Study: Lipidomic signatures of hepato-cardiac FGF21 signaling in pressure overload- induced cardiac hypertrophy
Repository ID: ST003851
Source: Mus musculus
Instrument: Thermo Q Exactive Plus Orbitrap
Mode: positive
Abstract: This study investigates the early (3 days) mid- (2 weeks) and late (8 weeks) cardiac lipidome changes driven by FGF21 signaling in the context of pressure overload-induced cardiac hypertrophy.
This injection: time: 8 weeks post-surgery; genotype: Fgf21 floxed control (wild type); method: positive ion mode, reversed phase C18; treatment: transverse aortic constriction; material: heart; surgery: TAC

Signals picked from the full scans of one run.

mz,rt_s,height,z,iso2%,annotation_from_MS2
150.0916,1120,1.3e6,-,-,
269.2223,1122,1.3e6,-,-,
215.1837,1123,1.5e6,-,-,
259.2097,1123,1.5e6,-,-,
242.2114,1123,1.3e6,-,-,
184.1526,1125,4.2e6,-,-,
160.0759,1127,1.3e6,-,-,
283.2016,1127,1.0e6,-,-,
240.2151,1129,1.1e6,-,-,
306.2652,1130,1.4e7,-,-,
162.1279,1130,1.0e7,-,-,C11H16N+
311.1965,1130,1.6e6,-,-,
205.1530,1130,1.1e6,-,-,
258.2064,1132,8.9e6,-,-,
244.1908,1132,6.4e6,1,-,
202.1440,1132,3.4e6,-,-,
253.2274,1132,1.2e6,-,-,
292.2495,1134,4.0e7,1,-,
224.1758,1134,2.6e7,-,-,
292.2132,1134,1.0e7,-,-,
184.1697,1134,7.1e6,-,-,
263.2118,1134,5.0e6,-,-,
234.1854,1134,4.7e6,-,-,
206.1541,1134,4.6e6,-,-,
306.2288,1134,3.9e6,-,-,
332.2809,1134,3.6e6,-,-,
177.1466,1134,2.8e6,-,-,
333.2761,1134,2.7e6,-,-,
704.5165,1134,2.5e6,1,-,
277.2274,1134,1.8e6,-,-,
198.1855,1134,1.6e6,-,-,
320.2809,1134,1.3e6,-,-,
220.1891,1134,1.2e6,-,-,
321.2537,1134,1.1e6,-,-,
162.0915,1134,1.1e6,-,-,
317.2450,1134,1.1e6,-,-,
346.2966,1134,1.1e6,-,-,
237.1599,1136,2.4e7,1,8,C13H21N2O2+
270.2176,1136,1.3e7,1,-,C14H28N3O2+
284.2332,1136,9.5e6,1,-,
261.1962,1136,9.3e6,1,-,
283.2492,1136,4.9e6,-,-,
220.1698,1136,4.1e6,-,-,C14H22NO+
249.1963,1136,3.0e6,-,-,
258.1813,1136,2.8e6,-,-,
298.2488,1136,2.7e6,-,-,
297.2172,1136,2.1e6,-,-,
195.1131,1136,2.1e6,-,-,
267.1703,1136,2.1e6,-,-,
295.2016,1136,2.0e6,-,-,
229.1912,1136,1.9e6,-,-,
267.2066,1136,1.6e6,-,-,
281.1860,1136,1.5e6,-,-,
285.1809,1136,1.4e6,-,-,
236.1759,1137,8.5e7,1,6,C13H22N3O+
217.1701,1137,2.7e7,1,-,C14H21N2+
256.2019,1137,2.3e7,1,26,C13H26N3O2+
277.2023,1137,2.0e7,1,18,
332.3311,1137,1.7e7,1,-,
204.1578,1137,1.2e7,-,-,
241.1911,1137,1.2e7,1,31,C13H25N2O2+
199.1807,1137,9.9e6,-,-,
360.3625,1137,7.5e6,-,-,C25H46N+
237.1961,1137,6.3e6,-,-,
233.1650,1137,5.7e6,-,-,
293.2222,1137,5.4e6,-,-,
230.1501,1137,5.2e6,-,-,
308.2332,1137,4.6e6,-,-,
231.1857,1137,4.4e6,-,-,
244.1657,1137,4.2e6,-,-,
306.2176,1137,3.8e6,-,-,
235.1443,1137,3.4e6,-,-,
215.1392,1137,3.4e6,-,-,
208.1334,1137,3.2e6,-,-,
192.1233,1137,3.0e6,-,-,
253.1547,1137,3.0e6,-,-,
284.2443,1137,2.9e6,-,-,
296.1968,1137,2.8e6,-,-,
191.1398,1137,2.7e6,-,-,
239.1390,1137,1.8e6,-,-,
227.1391,1137,1.7e6,-,-,
241.1547,1137,1.6e6,-,-,
271.1652,1137,1.5e6,-,-,
225.1235,1137,1.5e6,-,-,
159.1044,1137,1.4e6,-,-,
265.1547,1137,1.4e6,-,-,
320.2333,1137,1.4e6,-,-,
276.1708,1137,1.3e6,-,-,
291.2068,1137,1.2e6,-,-,
224.1838,1137,1.1e6,-,-,
220.1527,1137,1.1e6,-,-,
222.1603,1139,1.7e8,1,-,C12H20N3O+
163.1231,1139,8.6e7,1,-,C10H15N2+
211.1806,1139,3.9e7,1,-,C12H23N2O+
176.1185,1139,3.3e7,1,-,
165.1389,1139,2.2e7,1,-,
242.1863,1139,1.5e7,1,66,
179.1181,1139,1.5e7,1,-,
238.1551,1139,1.3e7,1,-,
161.1075,1139,1.3e7,1,21,
193.1338,1139,1.3e7,1,-,
160.1123,1139,1.2e7,1,19,
174.1280,1139,1.2e7,1,26,
211.1443,1139,1.1e7,1,-,C11H19N2O2+
167.1181,1139,9.2e6,-,-,C9H15N2O+
284.3311,1139,9.0e6,-,-,
290.2227,1139,8.2e6,-,-,
190.1342,1139,7.5e6,-,-,
259.1806,1139,7.1e6,-,-,
175.1233,1139,7.0e6,-,-,
190.1230,1139,6.2e6,-,-,
273.2074,1139,6.0e6,-,-,
307.2604,1139,5.9e6,-,-,
202.1188,1139,5.4e6,-,-,
252.1707,1139,5.4e6,-,-,
220.1447,1139,5.2e6,-,-,
281.2335,1139,5.1e6,-,-,
291.2179,1139,5.1e6,-,-,
280.2019,1139,5.0e6,-,-,
206.1290,1139,4.9e6,-,-,
176.1073,1139,4.4e6,-,-,
150.1280,1139,4.3e6,-,-,C10H16N+
243.1704,1139,4.3e6,-,-,
247.1806,1139,4.2e6,-,-,
229.1548,1139,4.1e6,-,-,
153.1025,1139,3.9e6,-,-,
246.1602,1139,3.7e6,-,-,
256.1809,1139,3.6e6,-,-,
164.1185,1139,3.6e6,-,-,
276.2179,1139,3.5e6,-,-,
201.1600,1139,3.5e6,-,-,
268.2019,1139,3.4e6,-,-,
178.1076,1139,3.2e6,-,-,
282.1812,1139,3.2e6,-,-,
165.1025,1139,3.1e6,-,-,
274.1914,1139,3.1e6,-,-,
305.2336,1139,3.0e6,-,-,
301.2386,1139,3.0e6,-,-,
261.1599,1139,2.9e6,-,-,
259.1918,1139,2.9e6,-,-,
247.1442,1139,2.9e6,-,-,
216.1345,1139,2.9e6,-,-,
292.2385,1139,2.8e6,-,-,
201.1388,1139,2.8e6,-,-,
314.2226,1139,2.8e6,-,-,
302.2226,1139,2.7e6,-,-,
288.2070,1139,2.7e6,-,-,
294.2175,1139,2.7e6,-,-,
268.2383,1139,2.7e6,-,-,
303.2180,1139,2.7e6,-,-,
188.1436,1139,2.7e6,-,-,
260.1758,1139,2.5e6,-,-,
321.2761,1139,2.4e6,-,-,
254.1863,1139,2.3e6,-,-,
268.1656,1139,2.2e6,-,-,
278.1864,1139,2.1e6,-,-,
219.1606,1139,2.0e6,-,-,
303.2543,1139,1.8e6,-,-,
295.2492,1139,1.7e6,-,-,
254.1499,1139,1.7e6,-,-,
216.1497,1139,1.7e6,-,-,
275.2119,1139,1.7e6,-,-,
309.2284,1139,1.6e6,-,-,
232.1446,1139,1.6e6,-,-,
282.2175,1139,1.6e6,-,-,
204.1386,1139,1.6e6,-,-,
317.2337,1139,1.5e6,-,-,
319.2493,1139,1.5e6,-,-,
270.1965,1139,1.5e6,-,-,
331.2493,1139,1.5e6,-,-,
293.1971,1139,1.4e6,-,-,
275.1867,1139,1.3e6,-,-,
275.1754,1139,1.2e6,-,-,
159.1130,1139,1.2e6,-,-,
316.2020,1139,1.2e6,-,-,
319.2606,1139,1.1e6,-,-,
335.2441,1139,1.1e6,-,-,
191.1545,1141,1.5e8,1,1,C12H19N2+
177.1389,1141,9.1e7,1,-,C11H17N2+
246.1966,1141,5.7e7,1,-,C15H24N3+
276.2071,1141,4.6e7,1,6,
228.1708,1141,4.3e7,1,22,C11H22N3O2+
237.1711,1141,4.1e7,1,-,
194.1654,1141,3.6e7,1,-,C11H20N3+
197.1651,1141,3.3e7,1,-,
232.1810,1141,3.1e7,1,-,C14H22N3+
241.2023,1141,3.0e7,-,-,
277.2386,1141,3.0e7,1,8,
263.2231,1141,2.4e7,1,10,
260.2122,1141,1.9e7,1,-,C16H26N3+
264.2182,1141,1.9e7,1,17,
195.1494,1141,1.8e7,1,-,C11H19N2O+
196.1811,1141,1.7e7,1,-,C11H22N3+
278.2339,1141,1.6e7,1,8,
251.1866,1141,1.5e7,1,-,
208.1811,1141,1.5e7,1,-,C12H22N3+
235.1919,1141,1.4e7,1,-,C13H23N4+
225.2074,1141,1.4e7,-,-,
151.1232,1141,1.4e7,-,-,C9H15N2+
210.1966,1141,1.3e7,1,-,C12H24N3+
